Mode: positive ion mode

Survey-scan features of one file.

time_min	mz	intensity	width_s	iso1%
16.85	688.679	3.0e1	10	-
16.85	399.313	2.5e1	5	-
16.85	556.458	2.3e1	5	-
16.85	523.508	1.9e1	2	-
16.85	511.508	1.6e1	5	-
16.85	497.490	1.6e1	5	-
16.86	534.502	3.6e1	33	-
16.86	619.602	3.2e1	4	-
16.86	549.524	3.0e1	8	-
16.86	601.556	2.8e1	8	-
16.86	637.643	2.5e1	4	-
16.86	652.665	2.4e1	3	-
16.86	561.526	2.2e1	7	-
16.86	498.498	2.2e1	6	-
16.86	698.644	2.1e1	4	-
16.86	341.277	1.7e1	4	-
16.86	693.731	1.3e1	6	-
16.87	313.246	3.5e1	5	-
16.87	534.511	2.9e1	7	-
16.87	645.616	2.7e1	11	-
16.87	583.600	2.2e1	5	-
16.87	355.293	1.8e1	3	-
16.87	500.523	1.6e1	6	-
16.88	630.604	4.5e1	3	-
16.88	621.616	4.2e1	14	-
16.88	638.653	3.2e1	3	-
16.88	519.461	2.8e1	4	-
16.88	651.672	2.3e1	9	-
16.88	487.373	2.2e1	5	-
16.88	572.530	1.8e1	5	-
16.88	665.445	1.5e1	3	-
16.88	694.496	1.2e1	4	-
16.89	357.270	4.7e1	16	-
16.89	217.113	2.7e1	4	-
16.89	533.488	2.1e1	3	-
16.89	484.490	1.5e1	3	-
16.89	339.358	1.1e1	5	-
16.90	505.454	1.7e1	7	-
16.90	661.549	1.6e1	3	-
16.90	397.336	1.1e1	5	-
16.90	676.667	3.6e1	10	-
16.90	313.239	3.4e1	13	-
16.90	628.589	2.3e1	4	-
16.90	509.484	2.1e1	14	-
16.90	722.579	2.1e1	4	-
16.90	706.721	2.1e1	7	-
16.90	718.708	2.0e1	5	-
16.90	612.645	1.7e1	4	-
16.90	557.481	1.6e1	8	-
16.90	429.241	1.0e1	7	-
16.91	714.691	1.8e1	4	-
16.91	654.613	1.8e1	3	-
16.91	619.447	1.4e1	3	-
16.91	102.077	1.0e1	7	-
16.92	393.301	3.4e1	3	-
16.92	690.680	3.1e1	5	-
16.92	700.647	3.1e1	6	-
16.92	585.520	3.0e1	7	-
16.92	512.517	3.0e1	7	-
16.92	605.590	2.9e1	4	-
16.92	637.651	2.9e1	4	-
16.92	445.321	2.7e1	6	-
16.92	703.707	1.4e1	6	-
16.93	414.281	3.4e1	7	-
16.93	525.524	2.0e1	3	-
16.93	751.520	1.8e1	4	-
16.93	761.579	1.1e1	4	-
16.94	540.544	3.5e1	3	-
16.94	593.579	3.4e1	5	-
16.94	567.574	2.6e1	4	-
16.94	519.476	1.9e1	3	-
16.94	705.521	1.7e1	6	-
16.94	655.603	1.5e1	5	-
16.94	136.023	1.5e1	3	-
16.94	261.133	1.1e1	3	-
16.94	336.306	9.9e0	4	-
16.95	429.323	2.6e1	6	-
16.95	535.510	2.5e1	12	-
16.95	585.511	2.3e1	5	-
16.95	547.500	2.3e1	7	-
16.95	415.309	2.3e1	8	-
16.95	682.642	2.1e1	3	-
16.95	530.469	1.5e1	4	-
16.95	577.555	4.2e1	10	-
16.95	644.615	4.1e1	5	-
16.95	563.534	3.6e1	9	-
16.95	647.640	3.3e1	8	-
16.95	621.627	3.3e1	6	-
16.95	674.656	3.0e1	4	-
16.95	393.306	2.9e1	4	-
16.95	617.588	2.8e1	4	-
16.95	570.597	2.6e1	7	-
16.95	595.610	2.5e1	4	-
16.95	764.533	2.3e1	6	-
16.95	611.530	1.7e1	4	-
16.95	124.088	1.4e1	5	-
16.95	265.971	1.2e1	3	-
16.96	646.634	4.4e1	4	-
16.96	607.603	3.5e1	7	-
16.96	102.129	2.7e1	6	-
16.96	542.563	2.2e1	7	-
16.96	489.354	1.7e1	3	-
16.96	341.272	1.5e1	4	-
16.96	170.101	1.4e1	6	-
16.96	649.494	1.4e1	2	-
16.96	598.651	1.3e1	5	-
16.97	662.662	4.5e1	17	-
16.97	638.669	3.2e1	5	-
16.97	591.565	3.0e1	2	-
16.97	684.651	2.8e1	5	-
16.97	482.489	1.6e1	4	-
16.97	304.975	1.2e1	8	-
16.98	600.552	2.4e1	3	-
16.98	639.662	1.9e1	6	-
16.99	518.478	1.9e1	4	-
16.99	750.548	1.8e1	5	-
16.99	653.689	1.6e1	5	-
16.99	733.571	1.6e1	4	-
17.00	678.702	3.5e1	4	-
17.00	615.556	3.3e1	13	-
17.00	952.616	1.9e1	4	-
17.00	686.684	1.9e1	3	-
17.01	211.175	2.7e1	3	-
17.01	226.184	4.6e1	3	-
17.01	284.192	3.9e1	2	-
17.01	697.665	2.5e1	4	-
17.01	506.473	1.9e1	6	-
17.01	528.429	1.9e1	4	-
17.01	338.629	1.9e1	2	-
17.01	149.026	1.8e1	6	-
17.01	658.485	1.4e1	4	-
17.02	484.390	2.6e1	13	-
17.02	508.491	2.6e1	5	-
17.02	730.722	2.0e1	4	-
17.02	570.479	1.9e1	5	-
17.02	664.467	1.4e1	5	-
17.02	380.346	1.2e1	8	-
17.03	630.610	4.3e1	10	-
17.03	603.569	3.7e1	15	-
17.03	690.697	3.3e1	4	-
17.03	489.341	2.3e1	4	-
17.03	625.661	2.2e1	5	-
17.03	512.417	1.8e1	5	-
17.03	671.622	1.7e1	3	-
17.03	492.461	1.7e1	9	-
17.03	853.456	1.4e1	3	-
17.04	595.596	4.5e1	12	-
17.04	551.552	3.9e1	4	-
17.04	565.554	3.6e1	21	-
17.04	645.620	3.0e1	6	-
17.04	575.421	2.5e1	5	-
17.04	700.695	2.4e1	5	-
17.04	520.497	2.2e1	5	-
17.04	545.489	2.1e1	5	-
17.04	542.466	2.0e1	4	-
17.04	480.454	2.0e1	4	-
17.05	562.545	4.8e1	6	-
17.05	678.686	4.1e1	4	-
17.05	577.550	4.1e1	6	-
17.05	589.547	3.9e1	10	-
17.05	933.534	3.1e1	6	-
17.05	599.524	2.9e1	11	-
17.05	893.507	2.7e1	7	-
17.05	102.090	2.7e1	7	-
17.05	112.089	2.4e1	7	-
17.05	680.717	2.4e1	5	-
17.05	598.514	2.3e1	6	-
17.05	665.676	2.2e1	9	-
17.05	514.537	2.1e1	5	-
17.05	136.023	1.8e1	5	-
17.05	366.331	1.6e1	6	-
17.05	719.735	1.5e1	6	-
17.06	548.524	4.5e1	5	-
17.06	619.598	3.6e1	4	-
17.06	560.516	3.5e1	7	-
17.06	534.506	3.4e1	7	-
17.06	692.715	3.1e1	5	-
17.06	537.531	3.1e1	4	-
17.06	103.961	2.8e1	5	-
17.06	385.290	2.7e1	4	-
17.06	526.441	2.4e1	4	-
17.06	452.399	1.7e1	7	-
17.06	588.559	4.5e1	9	-
17.06	688.686	4.3e1	6	-
17.06	628.581	3.9e1	7	-
17.06	512.528	3.2e1	5	-
17.06	583.608	2.8e1	11	-
17.06	414.287	1.9e1	7	-
17.07	588.551	4.9e1	34	-
17.07	660.644	4.8e1	8	-
17.07	652.668	4.5e1	8	-
17.07	642.610	4.1e1	3	-
17.07	603.573	3.8e1	7	-
17.07	535.499	3.1e1	5	-
17.07	647.634	3.1e1	3	-
17.07	521.487	2.5e1	4	-
17.07	619.433	1.7e1	6	-
17.07	719.546	1.6e1	3	-
17.08	574.531	4.5e1	4	-
17.08	656.607	3.9e1	5	-
17.08	672.655	3.8e1	8	-
17.08	694.708	3.4e1	6	-
17.08	313.242	3.2e1	17	-
17.08	601.548	3.1e1	4	-
17.08	544.489	2.3e1	8	-
17.08	673.643	2.2e1	6	-
17.09	605.583	4.5e1	4	-
17.09	613.538	3.9e1	7	-
17.09	635.641	3.7e1	4	-
17.09	933.521	2.8e1	4	-
17.09	583.500	2.3e1	7	-
17.09	498.502	2.1e1	9	-
17.09	784.564	1.9e1	4	-
17.09	707.512	1.8e1	4	-
17.09	647.509	1.8e1	4	-
17.09	124.090	1.7e1	3	-
17.09	853.472	1.6e1	4	-
17.09	482.491	1.2e1	3	-
17.10	540.557	4.4e1	3	-
17.10	537.519	2.9e1	9	-
17.10	547.506	2.9e1	8	-
17.10	705.535	2.8e1	5	-
17.10	659.635	2.8e1	6	-
17.10	440.364	2.0e1	6	-
17.10	327.259	1.9e1	5	-
17.10	527.535	1.9e1	7	-
17.10	621.438	1.5e1	5	-
17.10	112.018	1.1e1	3	-
17.11	563.529	3.7e1	3	-
17.11	686.654	3.0e1	8	-
17.11	569.598	2.2e1	7	-
17.11	720.711	2.0e1	4	-
17.11	331.217	1.7e1	7	-
17.11	273.170	1.7e1	4	-
17.12	630.590	4.8e1	7	-
17.12	524.519	4.7e1	19	-
17.12	593.588	4.4e1	17	-
17.12	690.693	4.0e1	7	-
17.12	371.284	2.9e1	9	-
17.12	368.399	2.8e1	4	-
17.12	571.484	2.7e1	4	-
17.12	641.562	2.7e1	3	-
17.12	519.468	2.2e1	12	-
17.12	691.710	2.1e1	5	-
17.12	444.360	1.6e1	7	-
17.12	436.367	1.4e1	4	-
17.12	658.628	4.0e1	5	-
17.12	692.696	3.7e1	4	-
17.12	561.520	3.1e1	4	-
17.12	598.609	2.9e1	5	-
17.12	612.543	2.1e1	5	-
17.12	555.456	1.7e1	5	-
17.12	226.956	1.4e1	5	-
17.13	536.527	4.9e1	11	-
17.13	614.552	4.5e1	7	-
17.13	581.581	4.1e1	11	-
17.13	652.675	4.1e1	5	-
17.13	591.566	4.0e1	11	-
17.13	575.533	3.8e1	12	-
17.13	484.491	2.6e1	7	-
17.13	597.616	2.5e1	6	-
17.13	543.469	2.3e1	5	-
17.13	391.301	2.3e1	4	-
17.13	681.714	2.2e1	8	-
17.13	801.564	2.1e1	4	-
17.13	265.971	1.7e1	3	-
17.13	480.454	1.5e1	4	-
17.13	495.467	1.5e1	5	-
17.13	500.525	1.5e1	5	-
17.13	571.603	1.1e1	6	-
17.14	577.558	3.4e1	5	-
17.14	658.643	3.3e1	6	-
17.15	576.559	4.9e1	4	-
17.15	614.563	4.3e1	5	-
17.15	702.425	3.5e1	5	-
17.15	217.111	3.4e1	17	-
17.15	589.557	3.3e1	5	-
17.15	559.499	2.8e1	7	-
17.15	573.506	2.6e1	4	-
17.15	532.490	2.4e1	3	-
17.15	629.585	2.1e1	2	-
17.15	477.421	1.3e1	5	-
17.16	736.550	4.4e1	8	74
17.16	753.521	3.9e1	5	-
17.16	623.640	3.8e1	10	-
17.16	561.511	3.3e1	5	-
17.16	508.487	3.3e1	4	-
17.16	1347.922	2.9e1	4	-
17.16	775.581	2.2e1	5	-
17.16	129.993	2.1e1	15	-
17.16	102.094	2.0e1	6	-
17.16	505.448	1.4e1	5	-
17.16	149.029	1.2e1	9	-
17.17	644.617	4.8e1	12	-
17.17	628.574	4.0e1	6	-
17.17	844.649	3.7e1	8	65
17.17	704.712	3.4e1	6	-
17.17	731.511	2.4e1	6	-
17.17	498.401	2.3e1	4	-
17.17	553.561	3.9e1	7	-
17.17	633.622	3.4e1	17	-
17.17	643.606	2.2e1	5	-
17.17	723.513	2.0e1	6	-
17.17	485.383	1.5e1	7	-
17.18	616.587	4.7e1	14	-
17.18	516.448	1.1e1	4	-
17.19	540.550	4.7e1	8	-
17.19	401.296	4.6e1	40	-
17.19	445.321	3.8e1	12	-
17.19	635.641	3.6e1	4	-
17.19	774.559	3.1e1	7	-
17.19	546.506	2.8e1	4	-
17.19	707.496	2.6e1	4	-
17.19	661.670	2.2e1	7	-
17.19	438.385	1.4e1	5	-
17.20	602.560	4.1e1	4	-
17.20	615.550	3.7e1	8	-
17.20	611.636	3.1e1	8	-
17.20	569.592	2.7e1	6	-
17.20	584.514	2.6e1	5	-
17.20	730.727	2.2e1	6	-
17.20	478.432	1.5e1	5	-
17.21	609.612	4.7e1	4	-
17.21	413.274	4.1e1	4	-
17.21	534.505	3.9e1	11	-
17.21	619.598	3.8e1	5	-
17.21	574.534	3.7e1	9	-
17.21	570.484	3.4e1	11	-
17.21	547.491	3.4e1	6	-
17.21	687.654	2.9e1	6	-
17.21	645.627	2.7e1	6	-
17.21	506.472	2.6e1	4	-
17.21	698.229	2.6e1	9	-
17.21	498.508	2.3e1	5	-
17.21	668.623	2.2e1	3	-
17.21	541.567	2.0e1	6	-
17.21	149.936	1.2e1	10	-
17.22	674.658	4.9e1	11	-
17.22	441.305	4.2e1	6	-
17.22	601.545	3.8e1	4	-
17.22	597.631	3.5e1	6	-
17.22	647.624	3.3e1	3	-
17.22	681.484	3.2e1	4	-
17.22	670.619	3.2e1	11	-
17.22	677.683	2.9e1	5	-
17.22	533.494	2.8e1	6	-
17.22	112.093	2.5e1	5	-
17.22	429.325	2.3e1	3	-
17.22	406.342	2.1e1	5	-
17.22	701.688	1.8e1	5	-
17.22	500.516	1.8e1	5	-
17.22	473.366	1.8e1	4	-
17.22	732.751	1.6e1	3	-
17.22	467.434	1.0e1	4	-
17.23	549.521	4.5e1	8	-
17.23	573.514	3.3e1	8	-
17.23	583.601	3.2e1	5	-
17.23	617.589	2.7e1	4	-
17.23	371.276	2.4e1	8	-
17.23	171.155	1.4e1	2	-
17.23	885.557	3.6e1	8	-
17.23	712.677	2.3e1	6	-
17.23	452.404	1.9e1	4	-
17.23	488.389	1.6e1	6	-
17.23	569.477	1.6e1	6	-
17.23	407.337	1.5e1	8	-
17.23	960.575	1.1e1	5	-
17.24	565.554	4.3e1	13	-
17.24	146.988	4.0e1	4	-
17.24	670.641	3.3e1	3	-
17.24	611.648	3.1e1	4	-
17.24	682.637	2.5e1	7	-
17.24	355.286	2.4e1	9	-
17.24	414.276	1.7e1	3	-
17.24	124.091	1.3e1	8	-
17.25	567.566	3.9e1	7	-
17.25	575.525	3.5e1	5	-
17.25	612.651	2.4e1	4	-
17.25	391.294	1.9e1	6	-
17.25	585.622	9.8e0	4	-
17.26	522.507	4.8e1	22	-
17.26	551.537	4.5e1	11	-
17.26	399.316	4.2e1	18	-
17.26	569.583	3.6e1	6	-
17.26	487.365	3.6e1	5	-
17.26	663.656	3.2e1	7	-
17.26	598.635	2.6e1	9	-
17.26	671.636	2.5e1	4	-
17.26	570.592	2.4e1	7	-
17.26	518.473	2.3e1	5	-
17.26	547.510	2.3e1	4	-
17.26	517.448	2.1e1	8	-
17.26	699.224	1.9e1	5	-
17.26	655.596	1.7e1	4	-
17.27	563.533	4.4e1	11	-
17.27	658.633	4.2e1	6	-
17.27	674.650	3.9e1	4	-
17.27	526.533	3.5e1	9	-
17.27	631.595	3.4e1	8	-
17.27	885.579	3.4e1	4	-
